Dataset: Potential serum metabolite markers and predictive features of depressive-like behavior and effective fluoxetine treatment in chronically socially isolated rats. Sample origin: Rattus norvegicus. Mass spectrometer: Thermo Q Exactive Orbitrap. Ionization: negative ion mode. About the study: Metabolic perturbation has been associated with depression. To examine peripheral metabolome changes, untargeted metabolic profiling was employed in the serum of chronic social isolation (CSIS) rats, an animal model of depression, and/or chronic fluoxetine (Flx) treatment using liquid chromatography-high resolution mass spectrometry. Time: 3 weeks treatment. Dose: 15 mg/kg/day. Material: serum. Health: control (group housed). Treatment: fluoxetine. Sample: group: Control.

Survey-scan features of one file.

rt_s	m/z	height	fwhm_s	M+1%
869	215.0334	6.6e4	118	-
869	89.0158	6.0e4	33	-
869	242.0520	5.4e4	115	-
869	243.1712	1.6e4	13	-
869	269.0254	9.5e3	95	-
869	170.9452	8.0e3	56	-
873	217.0301	2.3e4	115	-
873	164.8919	1.2e4	135	-
876	306.9993	1.1e4	62	-
879	92.0349	5.3e5	16	-
879	221.9738	4.5e4	20	-
879	360.9740	1.5e4	53	-
883	224.0779	1.1e5	17	-
883	268.1036	6.7e4	17	-
883	214.0493	6.2e4	17	-
883	89.0036	4.2e4	20	-
883	216.0459	1.9e4	13	-
883	199.9791	1.6e4	30	-
883	241.0681	1.2e4	13	-
883	75.9666	9.0e3	105	-
886	75.0089	4.1e5	20	-
886	126.9371	3.2e5	23	-
886	128.9342	2.2e5	20	-
886	144.9605	3.7e4	128	-
886	162.8949	2.8e4	138	-
886	197.9638	1.6e4	98	-
886	175.0061	1.4e4	98	-
886	265.1476	1.0e4	89	-
886	172.9864	9.5e3	53	-
886	169.0878	9.4e3	76	-
889	188.9499	6.0e4	125	-
889	194.9247	2.8e4	195	-
893	71.0139	1.3e5	26	4
893	258.1455	6.0e4	16	-
893	92.9286	2.6e4	98	-
893	211.9140	2.1e4	62	-
893	148.9810	1.9e4	69	-
893	253.1193	1.1e4	36	-
893	182.8973	8.6e3	112	-
893	240.9468	8.2e3	82	-
896	201.1363	3.7e5	13	8
896	269.1228	2.1e4	20	-
896	94.9815	8.8e3	23	-
896	406.9666	8.2e3	59	-
899	112.9387	1.3e5	16	-
899	203.0054	5.8e4	66	-
899	89.0341	5.4e4	16	-
899	157.0002	3.8e4	66	-
899	172.8686	2.4e4	39	-
899	68.0142	8.9e3	95	-
899	127.0046	8.7e3	30	-
899	140.0112	7.9e3	115	-
899	207.9191	7.6e3	66	-
902	75.0090	4.0e5	13	-
902	146.9671	4.0e5	98	-
902	126.9371	3.1e5	26	-
902	226.9664	3.3e4	62	-
902	121.9453	2.0e4	92	-
902	148.9508	1.8e4	56	-
902	114.9343	1.6e4	16	-
902	129.0056	1.5e4	39	-
902	94.9258	1.4e4	102	-
902	169.9055	1.4e4	13	-
902	340.9600	1.2e4	76	-
902	183.8490	1.1e4	20	-
902	175.9696	1.0e4	69	-
902	122.8996	8.6e3	112	-
906	195.0893	4.9e4	13	-
906	315.0184	1.5e4	66	-
906	244.1303	1.5e4	13	-
906	77.0155	1.2e4	33	-
909	71.0139	1.5e5	46	-
909	130.9848	1.2e5	66	17
909	274.1407	4.0e4	16	-
909	270.0110	2.8e4	16	-
909	204.0060	7.5e3	49	-
912	101.0254	3.7e5	39	-
912	132.8690	3.1e5	16	-
912	159.9802	1.2e5	69	-
912	119.9482	5.8e4	98	-
912	102.9898	2.2e4	72	-
912	272.9590	1.1e4	49	-
912	130.9588	9.6e3	72	-
912	124.0164	9.0e3	98	-
916	161.0465	3.5e5	59	-
916	217.1197	7.9e4	13	-
916	89.0473	7.3e4	39	-
916	223.1092	4.1e4	16	-
916	315.1674	3.8e4	16	-
916	221.0606	3.4e4	13	-
916	270.9921	2.3e4	62	-
916	213.9111	1.9e4	59	-
916	338.9792	1.6e4	49	-
916	294.9531	1.1e4	79	-
916	383.0057	9.2e3	53	-
919	243.0237	7.5e4	16	-
919	214.1315	5.4e4	13	-
919	260.9984	2.5e4	13	-
919	158.9831	8.2e3	26	-
919	209.0557	7.6e3	26	-
922	174.0027	3.7e5	102	-
922	239.0169	2.0e5	16	-
922	283.1046	8.3e4	13	-
922	247.0308	7.3e4	16	-
922	194.1394	2.3e4	16	-
922	132.9824	2.3e4	56	-
922	172.9949	2.1e4	69	-
922	160.9838	1.8e4	56	-
922	171.9873	1.4e4	29	-
922	304.9088	1.4e4	75	-
922	89.0407	1.1e4	92	-
922	159.1037	1.0e4	108	-
922	80.9172	8.9e3	89	-
925	86.0002	1.6e5	33	-
925	187.1206	9.5e4	13	-
925	166.0630	1.2e4	23	-
925	122.0736	1.2e4	26	-
932	257.1257	6.9e4	16	-
932	286.1885	5.3e4	13	-
932	213.0999	3.2e4	13	-
932	218.9827	9.7e3	39	-
932	100.9545	7.8e3	29	-
938	244.1303	6.3e4	20	15
938	63.9925	8.5e3	118	-
942	302.1469	2.0e5	13	-
942	89.0135	3.0e4	23	-
942	197.0228	1.7e4	79	-
942	234.9548	1.2e4	118	-
942	136.9110	8.8e3	115	-
942	232.9757	7.7e3	29	-
945	101.0254	3.8e5	69	-
945	160.8429	3.5e5	20	14
945	116.9084	1.7e5	118	-
945	172.1101	1.7e5	16	-
945	186.1255	1.4e5	16	-
945	178.9211	7.6e4	79	-
945	145.0993	6.9e4	13	-
945	89.0482	5.0e4	20	-
945	170.8717	4.6e4	39	-
945	128.8793	3.5e4	75	-
945	216.8943	2.9e4	39	-
945	180.9183	2.3e4	33	-
945	284.1615	1.7e4	33	-
945	204.9446	1.6e4	66	-
945	255.1077	1.1e4	16	-
948	189.8588	4.1e5	13	-
948	132.8691	3.5e5	29	-
948	159.8796	2.1e5	10	-
948	141.8691	1.2e5	13	-
948	158.8477	1.2e5	16	-
948	161.8767	1.1e5	13	-
948	143.8662	8.8e4	10	-
948	201.1251	8.1e4	16	-
948	164.9483	6.8e4	20	-
948	214.8805	6.6e4	10	-
948	166.8340	5.0e4	13	-
948	183.8489	4.9e4	16	-
948	214.8976	4.1e4	33	-
948	185.8459	3.7e4	13	-
948	170.8341	3.3e4	16	-
948	122.8955	2.6e4	16	-
948	98.9651	2.3e4	16	-
948	80.9752	2.0e4	296	-
948	168.8372	1.9e4	13	-
948	164.9358	1.9e4	16	-
948	197.8904	1.8e4	20	-
948	181.9385	1.8e4	16	-
948	125.8744	1.7e4	16	-
948	154.9197	1.4e4	16	-
948	240.9111	1.2e4	46	-
948	77.0156	1.1e4	65	-
948	180.8794	9.6e3	36	-
948	141.0569	8.5e3	23	-
948	123.0100	7.9e3	82	-
952	98.9568	1.3e5	13	-
952	216.9097	7.5e4	13	-
952	191.8558	6.6e4	13	-
952	185.8664	3.9e4	16	-
952	196.8855	3.6e4	23	-
952	187.9426	3.2e4	46	-
952	186.9302	2.9e4	20	-
952	97.9604	2.3e4	16	-
952	336.8587	2.1e4	39	-
952	260.8731	1.9e4	13	-
952	297.1199	1.8e4	13	-
952	208.9742	1.7e4	16	-
952	152.8961	1.5e4	16	-
952	241.9162	1.1e4	29	-
952	207.9189	8.3e3	39	-
955	128.9343	2.4e5	69	-
955	187.1207	1.9e5	23	-
955	203.1044	5.4e4	13	-
955	126.8822	4.7e4	79	-
955	254.9169	1.5e4	16	-
955	130.9587	9.8e3	26	-
955	174.0569	7.8e3	16	-
955	78.9191	7.5e3	108	-
958	274.1407	2.3e5	16	-
958	86.0002	1.7e5	105	-
958	73.9707	1.1e5	243	-
958	112.9911	1.5e4	16	-
958	128.0729	8.4e3	30	-
961	114.9912	1.4e4	85	-
961	233.9304	8.1e3	39	-
965	126.9372	3.6e5	59	-
965	128.9343	2.3e5	33	-
965	137.0367	1.2e5	10	-
965	89.0473	8.4e4	39	-
965	118.0605	9.9e3	69	-
968	155.0604	5.1e5	16	7
968	61.9882	5.1e5	23	-
968	331.1135	4.4e5	16	14
968	75.0089	4.3e5	26	-
968	222.0500	3.5e5	16	8
968	101.0255	3.3e5	30	-
968	135.0311	2.3e5	43	4
968	217.0582	2.2e5	16	-
968	253.9871	1.7e5	16	-
968	118.0424	1.5e5	13	-
968	133.0154	1.5e5	16	-
968	136.0528	1.3e5	13	-
968	71.0139	1.3e5	16	-
968	274.0114	6.4e4	20	-
968	190.0397	5.8e4	16	-
968	108.0579	5.7e4	13	-
968	100.0576	4.9e4	13	-
968	294.9898	4.7e4	16	-
968	363.0507	4.3e4	16	-
968	72.9932	3.8e4	201	-
968	508.1648	3.4e4	13	-
968	165.0786	3.2e4	13	-
968	109.0420	3.1e4	33	-
968	268.0423	2.5e4	10	-
968	268.0549	2.3e4	10	-
968	115.0050	2.2e4	20	-
968	317.9631	1.8e4	13	-
968	176.0449	1.7e4	20	-
968	192.9333	1.2e4	75	-
968	164.0725	1.1e4	30	-
968	255.9874	1.1e4	13	-
968	166.0447	1.1e4	66	-
968	158.0469	1.1e4	184	-
968	146.0371	1.1e4	29	-
968	165.0203	1.0e4	69	-
968	121.0723	8.5e3	62	-
968	191.0568	8.3e3	62	-
971	162.0711	4.1e5	16	-
971	318.1427	3.4e5	13	-
971	154.0568	3.1e5	13	-
971	162.0772	2.0e5	13	-
971	147.0311	2.0e5	16	-
971	340.1246	1.8e5	16	10
971	118.0816	1.8e5	13	-
971	131.0725	1.6e5	872	-
971	93.0466	8.6e4	13	-
971	231.0611	6.8e4	20	-
971	154.0530	6.5e4	16	-
971	154.0116	6.0e4	16	-
971	89.0157	5.9e4	46	-
971	379.0502	5.0e4	13	-
971	399.1008	5.0e4	16	-
971	282.0052	4.7e4	16	-
971	154.0416	4.4e4	10	-
971	327.1539	4.2e4	13	-
971	73.0296	4.0e4	69	-
971	244.0938	3.6e4	13	-
971	226.0701	3.4e4	16	-
971	209.9977	3.3e4	16	-
971	160.8978	3.0e4	131	-
971	216.1357	2.9e4	16	-
971	262.9980	2.6e4	16	-
971	192.0367	2.3e4	13	-
971	199.0508	1.6e4	13	-
971	175.0257	1.4e4	33	-
971	334.1253	1.3e4	16	-
971	116.0447	1.2e4	23	-
971	166.0519	1.0e4	82	-
971	112.0054	9.9e3	95	-
971	201.1139	8.8e3	16	-
971	283.0220	8.7e3	16	-
971	188.0571	8.7e3	46	-
974	212.0214	5.5e4	20	-
974	290.0368	2.9e4	20	-
974	214.0184	2.0e4	20	-
974	69.0094	1.6e4	62	-
974	408.1121	1.5e4	13	-
978	239.0401	1.2e5	23	-
978	266.0757	5.5e4	29	-
978	260.1249	4.5e4	10	-
978	248.0511	2.6e4	23	-
978	100.0049	1.7e4	214	-
978	275.0869	1.7e4	23	-
978	321.9740	1.2e4	20	-
978	88.0412	1.0e4	13	-
981	146.9671	1.5e5	13	-
981	134.8664	7.2e4	20	-
984	77.0154	1.0e4	33	-
988	285.1179	5.6e4	23	-
988	258.0818	2.0e4	20	-
988	287.0846	1.8e4	16	-
988	171.0671	1.4e4	46	-
988	94.0054	1.4e4	49	-
988	123.0100	9.5e3	53	-
988	165.0314	7.6e3	148	-
991	521.3271	4.2e5	13	-
991	201.0387	3.0e5	30	8
991	263.1360	2.9e5	13	9
991	91.0293	2.9e5	39	-
991	369.1977	2.0e5	13	-
991	357.2243	1.6e5	13	-
991	695.4395	1.5e5	13	-
991	132.0808	1.5e5	13	-
991	319.0344	1.5e5	13	-
991	577.3412	1.3e5	13	-
991	182.1100	1.1e5	13	-
991	273.0291	1.1e5	13	-
991	403.2296	9.2e4	13	-
991	437.2475	8.9e4	13	-
991	114.0573	8.2e4	13	-
991	209.0815	6.9e4	13	-
991	447.1409	6.4e4	13	-
991	584.3230	5.4e4	13	-
991	229.1183	5.2e4	13	-
991	557.3042	4.4e4	13	-
991	165.0900	4.3e4	13	-
991	236.1002	4.1e4	13	-
991	611.3594	3.9e4	13	-
991	251.1001	3.4e4	13	-
991	635.3206	3.0e4	13	-
991	303.0621	3.0e4	16	-
991	182.1160	2.9e4	13	-
991	589.3148	2.7e4	13	-
991	415.2035	2.6e4	13	-
991	230.9970	1.8e4	168	-
991	171.9479	1.7e4	79	-
991	257.0661	1.7e4	13	-
991	194.1040	1.6e4	108	-
991	137.0914	1.4e4	13	-
991	191.9292	1.3e4	33	-
991	108.0468	1.3e4	128	-
991	165.0567	1.2e4	30	-
991	164.0363	1.1e4	211	-
991	227.0665	1.0e4	69	-
991	68.0142	7.8e3	30	-
994	149.9955	3.6e5	33	-
994	173.1132	1.7e5	16	-
994	128.0366	1.2e5	257	-
994	89.0026	8.3e4	49	-
994	129.0206	3.7e4	125	-
994	383.1925	3.1e4	13	-
994	173.0826	2.4e4	16	-
994	211.0786	2.4e4	13	-
994	194.0828	1.9e4	105	-
994	387.0229	1.2e4	16	-
994	169.0878	1.2e4	85	-
994	140.0112	1.2e4	69	-
994	86.0253	1.1e4	112	-
994	127.0042	1.0e4	46	-
994	122.0342	9.3e3	478	-
997	75.0089	4.1e5	16	5
997	189.1252	3.7e5	13	-
997	202.1204	1.7e5	13	-
997	280.0912	7.1e4	10	-
997	89.0340	5.8e4	46	-
997	169.0761	2.7e4	10	-
997	348.1411	2.6e4	13	-
997	151.0523	2.6e4	20	-
997	89.0490	1.3e4	36	-
997	238.9500	1.0e4	26	-
1001	236.0656	1.2e5	13	-
1001	253.0556	8.5e4	13	-
1001	335.1572	6.4e4	23	-
1001	314.0079	2.6e4	13	-
1001	239.0401	1.2e4	33	-
1001	123.0294	9.9e3	151	-
1004	174.0027	2.5e5	16	-
1007	219.1354	1.1e5	13	-
1007	89.0150	5.4e4	23	-
1007	262.9894	2.6e4	62	-
1011	257.1119	2.7e4	26	-
1011	110.0261	2.1e4	478	-
1011	127.0046	1.0e4	43	-
1014	225.0997	5.0e5	13	-
1014	135.0311	2.5e5	16	4
1014	128.9342	2.4e5	56	-
1014	213.0862	2.4e5	13	-
1014	391.1285	1.7e5	16	20
1014	153.1135	1.6e5	16	-
1014	195.0516	1.6e5	23	-
1014	129.9769	1.5e5	23	-
1014	147.0310	1.3e5	16	-
1014	280.9996	7.8e4	13	-
1014	133.0154	6.4e4	20	-
1014	281.0730	3.9e4	16	-
1014	459.1161	3.7e4	13	-
1014	154.9485	3.6e4	23	-
1014	218.9637	3.4e4	23	-
1014	275.0561	3.1e4	13	-
1014	381.0998	3.0e4	13	-
1014	277.1401	3.0e4	16	-
